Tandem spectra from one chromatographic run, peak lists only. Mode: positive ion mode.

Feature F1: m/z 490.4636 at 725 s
490.4604 : 999; 270.3162 : 67; 361.6843 : 27;
484.2638 : 24; 207.0945 : 23; 468.4412 : 22;
218.0673 : 20; 357.0365 : 20; 488.3891 : 20;
181.1186 : 20; 120.1082 : 19; 306.1724 : 19;
487.4440 : 18; 488.5475 : 18; 488.8287 : 18;
330.8844 : 17; 463.9810 : 17; 474.4387 : 17;
487.4923 : 17; 314.0257 : 17; 317.7395 : 17

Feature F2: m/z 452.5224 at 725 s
452.5188 : 999; 228.2698 : 95; 242.2887 : 81;
322.3571 : 77; 393.2125 : 74; 188.9825 : 73;
194.0831 : 71; 296.2943 : 71; 363.2604 : 68;
256.3043 : 65; 450.4706 : 65; 277.1897 : 63;
434.4471 : 60; 433.4397 : 56

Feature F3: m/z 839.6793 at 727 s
837.4806 : 999; 839.6729 : 939; 291.1907 : 318;
583.2490 : 264; 585.4515 : 163; 226.9512 : 149;
292.1951 : 136; 583.4341 : 101; 837.6550 : 91;
586.4514 : 86; 702.8539 : 86; 549.4688 : 80;
585.2505 : 75; 550.4957 : 70; 561.4462 : 69;
497.2996 : 67; 584.4301 : 66; 837.7170 : 63;
158.9618 : 62; 329.0296 : 58; 581.2323 : 58;
584.2519 : 58; 836.7493 : 57; 430.9155 : 56;
637.4094 : 56; 684.5987 : 55; 498.9030 : 54;
135.1213 : 52

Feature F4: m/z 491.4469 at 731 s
491.4460 : 999; 489.4308 : 169; 270.3188 : 89;
488.4680 : 39; 453.7974 : 35; 242.2850 : 33;
489.3051 : 28; 488.3249 : 26; 463.7203 : 25;
306.2147 : 23; 489.4974 : 21; 350.0734 : 21;
218.1823 : 20; 442.8001 : 20; 299.1723 : 20;
453.1320 : 20; 488.8350 : 19; 184.1094 : 19;
432.3762 : 18

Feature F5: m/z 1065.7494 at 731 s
1065.7480 : 999; 535.4756 : 312; 731.4311 : 137;
863.4923 : 123; 158.9637 : 110; 746.4700 : 110;
407.2532 : 104; 778.5521 : 104; 245.2251 : 102;
354.8819 : 102; 650.9752 : 102; 498.9221 : 98;
226.9540 : 96; 729.4626 : 96; 999.4869 : 96;
533.4517 : 94; 326.9653 : 92; 694.4824 : 92;
656.4399 : 90; 683.4554 : 90; 479.2849 : 87;
637.5391 : 87; 352.9015 : 85; 362.9248 : 85;
540.8868 : 85; 967.6844 : 85; 587.2627 : 83;
721.4225 : 83

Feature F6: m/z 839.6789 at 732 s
839.6776 : 999; 837.4800 : 207; 585.4501 : 155;
291.1927 : 130; 702.8685 : 92; 583.2557 : 90;
583.4323 : 85; 226.9520 : 83; 566.8942 : 82;
584.4377 : 68; 251.2019 : 54; 586.4519 : 52;
362.9277 : 51; 432.9223 : 50; 584.2606 : 47;
837.6570 : 47; 585.2575 : 45; 292.1986 : 43;
498.9002 : 42; 615.4992 : 40; 177.1422 : 39;
431.9249 : 38; 581.2367 : 36; 331.2264 : 35;
634.8801 : 34; 494.5616 : 31; 837.5900 : 31;
701.3640 : 29

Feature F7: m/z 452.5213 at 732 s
452.5222 : 999; 187.0316 : 75; 395.7569 : 68;
385.1945 : 63; 449.2849 : 63; 191.9846 : 62;
340.3562 : 60; 382.8117 : 60; 450.2598 : 53;
434.4356 : 47; 450.4798 : 38

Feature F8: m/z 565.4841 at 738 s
565.4790 : 999; 158.9621 : 254; 226.9514 : 227;
430.9132 : 220; 563.5026 : 205; 562.4874 : 158;
563.3771 : 106; 362.9245 : 104; 364.9317 : 95;
562.5359 : 90; 294.9376 : 87; 149.1335 : 76;
240.2783 : 69; 562.3890 : 69; 563.2980 : 67;
491.4487 : 64; 525.3124 : 63; 529.8331 : 58;
300.8598 : 54; 492.5522 : 54; 532.3647 : 54;
264.2687 : 53; 538.1983 : 53; 562.3644 : 53;
238.1484 : 52; 506.5681 : 52; 510.5598 : 52;
560.3117 : 52

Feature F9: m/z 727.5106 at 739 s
685.4340 : 999; 686.4402 : 500; 687.4420 : 139;
688.4336 : 48; 725.5758 : 46

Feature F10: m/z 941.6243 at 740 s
941.6166 : 999; 659.3594 : 134; 226.9469 : 68;
685.3749 : 67; 277.1762 : 64; 634.8824 : 64;
686.3748 : 58; 939.6055 : 54; 660.3687 : 50;
938.5636 : 41; 939.7127 : 41; 601.2255 : 37;
362.9302 : 37; 924.9877 : 36; 407.1588 : 35;
779.5448 : 34; 938.6425 : 34; 665.2896 : 33;
247.1660 : 32; 423.1586 : 32; 774.8855 : 32;
232.9167 : 31; 641.5218 : 31; 735.6531 : 31;
802.5400 : 31; 229.2141 : 30; 498.9107 : 30;
801.5433 : 30

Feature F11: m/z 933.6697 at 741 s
933.6603 : 999; 226.9514 : 71; 863.4886 : 71;
466.5273 : 57; 362.9138 : 52; 583.2570 : 52;
865.5045 : 47; 929.7491 : 46; 467.2941 : 43;
343.3200 : 42; 929.6652 : 41; 847.5533 : 40;
866.5002 : 40; 610.4391 : 37; 846.5524 : 37;
801.5447 : 36; 863.7078 : 36; 580.4598 : 35;
578.8212 : 34; 930.6703 : 34; 357.2155 : 34;
475.3083 : 34; 579.2186 : 34; 794.1707 : 33;
868.7391 : 32; 873.5614 : 32; 931.7081 : 32;
173.0832 : 32

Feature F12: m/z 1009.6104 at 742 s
941.6166 : 999; 942.6162 : 410; 943.6290 : 289;
494.5562 : 216; 226.9494 : 181; 1005.6915 : 128;
295.1773 : 90; 495.5853 : 90; 802.5530 : 90;
347.2324 : 89; 702.4515 : 89; 297.1054 : 87;
158.9655 : 85; 211.0617 : 85; 265.9697 : 85;
482.4372 : 85; 420.3218 : 83; 335.1610 : 82;
339.0010 : 82; 504.4418 : 82; 461.1071 : 80;
611.3541 : 80; 477.4105 : 78; 263.0890 : 76;
479.3431 : 76; 675.1732 : 76; 306.8643 : 75;
326.9237 : 75

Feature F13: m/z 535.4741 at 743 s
535.4709 : 999; 533.4949 : 15; 533.4527 : 14;
284.2952 : 13; 532.5438 : 7; 200.2018 : 6;
532.3587 : 5; 453.7810 : 5

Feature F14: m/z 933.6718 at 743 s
933.6641 : 999; 226.9528 : 62; 865.5040 : 53;
725.5183 : 46; 929.7192 : 46; 931.5413 : 43;
467.5416 : 42; 313.2683 : 36; 498.9067 : 36;
847.5754 : 31; 930.6407 : 28; 797.6082 : 27;
657.3197 : 26; 841.7837 : 26; 269.2387 : 25;
866.5175 : 25; 361.2256 : 24; 611.3503 : 24;
597.0279 : 24; 368.1270 : 23; 196.1093 : 23;
536.4756 : 23; 585.4388 : 23; 707.4461 : 23;
798.5527 : 23; 846.5616 : 23; 930.7410 : 22;
117.0740 : 22

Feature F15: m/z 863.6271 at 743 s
863.6227 : 999; 226.9527 : 104; 725.5110 : 94;
860.6913 : 81; 563.4750 : 59; 310.1857 : 58;
561.3859 : 55; 860.5814 : 55; 583.2513 : 53;
859.6983 : 53; 466.5154 : 53; 499.3069 : 49;
651.8717 : 49; 859.6340 : 49; 123.1145 : 48;
276.1232 : 48; 360.2731 : 48; 142.9388 : 47;
337.0844 : 47; 797.4452 : 46; 251.2030 : 43;
164.9255 : 42; 201.1264 : 42; 609.2709 : 42;
637.4310 : 42; 233.1175 : 41; 475.2789 : 41;
585.2944 : 41

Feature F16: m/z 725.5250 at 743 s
685.4346 : 999; 725.5165 : 400; 686.4387 : 376;
687.4435 : 139; 497.3066 : 131; 469.2797 : 114;
285.2394 : 72; 145.0500 : 51; 470.2897 : 41

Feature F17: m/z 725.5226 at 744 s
685.4340 : 999; 725.5191 : 673; 686.4407 : 323;
469.2790 : 225; 497.3044 : 150; 687.4428 : 115;
722.4831 : 79; 498.3138 : 55; 470.2905 : 53;
688.4552 : 48; 447.2927 : 46; 226.9504 : 43

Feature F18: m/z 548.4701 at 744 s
548.4641 : 999; 142.9398 : 285; 546.5763 : 132;
546.3684 : 120; 545.5419 : 93; 226.9543 : 89;
545.5129 : 89; 546.4991 : 83; 545.3702 : 77;
326.3887 : 72; 305.2046 : 63; 520.1765 : 63;
546.5446 : 63; 191.1193 : 61; 309.2788 : 58;
478.2558 : 58; 137.1203 : 57; 254.2851 : 54;
420.8781 : 54; 446.0795 : 54; 546.4486 : 52;
282.3152 : 50; 324.3211 : 50; 347.3669 : 49;
335.2858 : 46; 349.2499 : 46; 440.0224 : 45;
545.5244 : 37

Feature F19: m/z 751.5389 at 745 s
751.5323 : 999; 709.3806 : 447; 710.3749 : 179;
469.2745 : 147; 523.3223 : 147; 747.8524 : 140;
711.3832 : 129; 466.5374 : 127; 685.3767 : 121;
748.5732 : 120; 142.9392 : 101; 524.3333 : 96;
712.3746 : 91; 387.0158 : 89; 749.5397 : 87;
749.4969 : 86; 508.5847 : 84; 749.6105 : 81;
226.9633 : 74; 469.3325 : 70; 681.4309 : 70;
441.3844 : 69; 183.0706 : 66; 495.5709 : 66;
688.4515 : 66; 494.5636 : 64; 126.8881 : 63;
229.1904 : 63

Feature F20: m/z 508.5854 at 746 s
508.5812 : 999; 506.5710 : 49; 506.4642 : 27;
256.2977 : 20; 505.4560 : 20; 282.3111 : 15;
423.9778 : 14; 256.2668 : 14; 337.0148 : 14;
355.0715 : 13; 254.2812 : 13; 156.0781 : 13;
459.2890 : 13; 209.1524 : 12; 226.9501 : 12;
271.3193 : 12; 255.2850 : 12; 286.3146 : 12;
348.1531 : 12; 453.7740 : 12; 464.5128 : 12;
506.3483 : 12; 494.9006 : 11; 505.3591 : 11;
505.5113 : 11; 392.4368 : 11; 171.0759 : 10;
279.0407 : 10

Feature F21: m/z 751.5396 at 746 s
751.5334 : 999; 469.2772 : 191; 709.3765 : 163;
747.8459 : 121; 711.3731 : 99; 710.3876 : 97;
470.2823 : 92; 749.5134 : 89; 498.3125 : 86;
497.3083 : 73; 523.3239 : 67; 495.2900 : 56;
712.3707 : 51; 748.8474 : 49; 313.2776 : 47;
101.0227 : 44; 327.2373 : 44; 495.5591 : 44;
243.0882 : 43; 679.4604 : 43; 123.1188 : 41;
214.1494 : 41; 484.9676 : 41; 749.4491 : 40;
95.0878 : 39; 478.1898 : 39; 579.3104 : 39;
285.2425 : 38

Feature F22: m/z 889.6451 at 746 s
889.6372 : 999; 751.5284 : 90; 753.5267 : 53;
494.5711 : 44; 309.2784 : 42; 467.5314 : 38;
752.5458 : 38; 231.0868 : 36; 272.1132 : 33;
885.9167 : 33; 751.4662 : 30; 161.0978 : 30;
484.4024 : 30; 698.6547 : 30; 226.9486 : 29;
531.3416 : 29; 887.4871 : 29; 343.1435 : 28;
433.3472 : 28; 497.3119 : 28; 566.8905 : 28;
607.4434 : 28; 777.4528 : 28; 470.2764 : 28;
887.6190 : 28; 411.1239 : 27; 549.4783 : 27;
758.3721 : 27

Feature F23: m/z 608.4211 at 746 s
608.4133 : 999; 282.3226 : 382; 379.1820 : 285;
521.5792 : 238; 283.3177 : 219; 606.4669 : 180;
606.5196 : 180; 605.4040 : 169; 539.6144 : 152;
273.1746 : 144; 509.5777 : 138; 569.4235 : 136;
226.9493 : 127; 381.2777 : 125; 240.2630 : 122;
576.8797 : 122; 364.1018 : 119; 371.1653 : 119;
135.0007 : 116; 545.4329 : 116; 606.9050 : 116;
280.2455 : 111; 479.2653 : 108; 493.1887 : 108;
606.3749 : 108; 117.1040 : 105; 146.1280 : 105;
340.3109 : 105

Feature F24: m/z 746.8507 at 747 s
709.3779 : 999; 746.8412 : 682; 497.3173 : 518;
710.3762 : 392; 495.2894 : 290; 607.3892 : 262;
469.2734 : 256; 466.5402 : 252; 744.5941 : 239;
744.8176 : 222; 523.3161 : 215; 198.8832 : 201;
519.3500 : 198; 680.4173 : 191; 215.1407 : 188;
610.3957 : 177; 494.5603 : 170; 600.6214 : 170;
243.1807 : 167; 680.6042 : 167; 175.1290 : 164;
244.9310 : 164; 545.4899 : 160; 109.1009 : 157;
211.2181 : 157; 333.2369 : 157; 533.4767 : 157;
636.3759 : 157

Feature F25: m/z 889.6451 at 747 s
889.6326 : 999; 751.5311 : 137; 226.9504 : 42;
752.5346 : 41; 257.0106 : 41; 757.3948 : 32;
164.9161 : 29; 825.4606 : 26; 183.0995 : 25;
566.8891 : 25; 858.7894 : 25; 446.8809 : 24;
885.6846 : 24; 278.8639 : 22; 370.3016 : 22;
757.5922 : 22; 231.0914 : 22; 753.5383 : 21;
277.2147 : 21; 689.3787 : 21; 475.2774 : 20;
630.4942 : 20; 671.1760 : 20; 886.7421 : 20;
321.2522 : 20; 847.7271 : 20; 215.9583 : 20;
230.0761 : 20

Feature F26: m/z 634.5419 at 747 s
634.5358 : 999; 226.9521 : 229; 362.9233 : 174;
430.9120 : 121; 632.5197 : 74; 227.9529 : 57;
158.9655 : 50; 616.4864 : 45; 598.9138 : 44;
194.1264 : 41; 630.9041 : 37; 617.5363 : 36;
383.2572 : 34; 466.5421 : 34; 586.5690 : 33;
599.5182 : 33; 498.5496 : 32; 530.3748 : 31;
159.9703 : 30; 361.9018 : 30; 563.5157 : 30;
578.6434 : 30; 631.4811 : 30; 262.1857 : 30;
190.1265 : 29; 461.4784 : 28; 294.9405 : 27;
311.3006 : 27

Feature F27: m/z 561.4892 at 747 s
561.4846 : 999; 558.5550 : 242; 559.5557 : 218;
503.4363 : 81; 558.4811 : 78; 559.3825 : 53;
559.5193 : 46; 289.9114 : 41; 504.4481 : 37;
158.9651 : 36; 226.9522 : 36; 334.7199 : 35;
433.1349 : 35; 478.5542 : 34; 506.5646 : 33;
142.9409 : 33; 320.8564 : 31; 336.1122 : 31;
367.1795 : 31; 284.3038 : 31; 327.3085 : 31;
110.0965 : 29; 353.9278 : 29; 332.3358 : 29;
397.6728 : 29; 536.5134 : 29; 221.1449 : 28;
449.4381 : 28

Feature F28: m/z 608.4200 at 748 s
608.4117 : 999; 379.1837 : 505; 310.2724 : 266;
520.5806 : 266; 283.3114 : 262; 274.1780 : 232;
282.3096 : 228; 243.9317 : 220; 591.5149 : 205;
605.9478 : 198; 200.9520 : 194; 340.3577 : 194;
606.3006 : 194; 606.5569 : 194; 284.3014 : 190;
606.6709 : 190; 503.0565 : 186; 256.2487 : 182;
357.2076 : 182; 311.2687 : 167; 265.9597 : 156;
270.9713 : 156; 353.2505 : 152; 404.9123 : 152;
537.4773 : 152; 567.3677 : 148; 539.3937 : 144;
557.4710 : 144

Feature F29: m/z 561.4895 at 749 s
561.4821 : 999; 558.5582 : 137; 559.5571 : 72;
559.3854 : 67; 559.5080 : 66; 357.1399 : 48;
503.4471 : 37; 331.8426 : 30; 558.4968 : 26;
438.2900 : 26; 523.4885 : 25; 215.0614 : 24;
391.4076 : 24; 495.4662 : 23; 524.8645 : 22;
335.3282 : 22; 422.8752 : 22; 291.1495 : 21;
504.4323 : 21; 559.6769 : 21; 227.9649 : 20;
391.1989 : 20; 399.1028 : 20; 353.2355 : 20;
525.3661 : 20; 176.0832 : 19; 226.9535 : 19;
459.4756 : 19

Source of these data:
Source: Cyanobacteria
Acquired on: maXis
Preparation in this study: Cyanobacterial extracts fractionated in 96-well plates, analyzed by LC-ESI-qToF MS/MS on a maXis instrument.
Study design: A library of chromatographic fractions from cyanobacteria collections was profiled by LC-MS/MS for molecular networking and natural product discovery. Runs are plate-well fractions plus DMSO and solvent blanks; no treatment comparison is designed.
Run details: method: LC-ESI-qToF MS/MS, maXis
Data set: Cyanobacteria
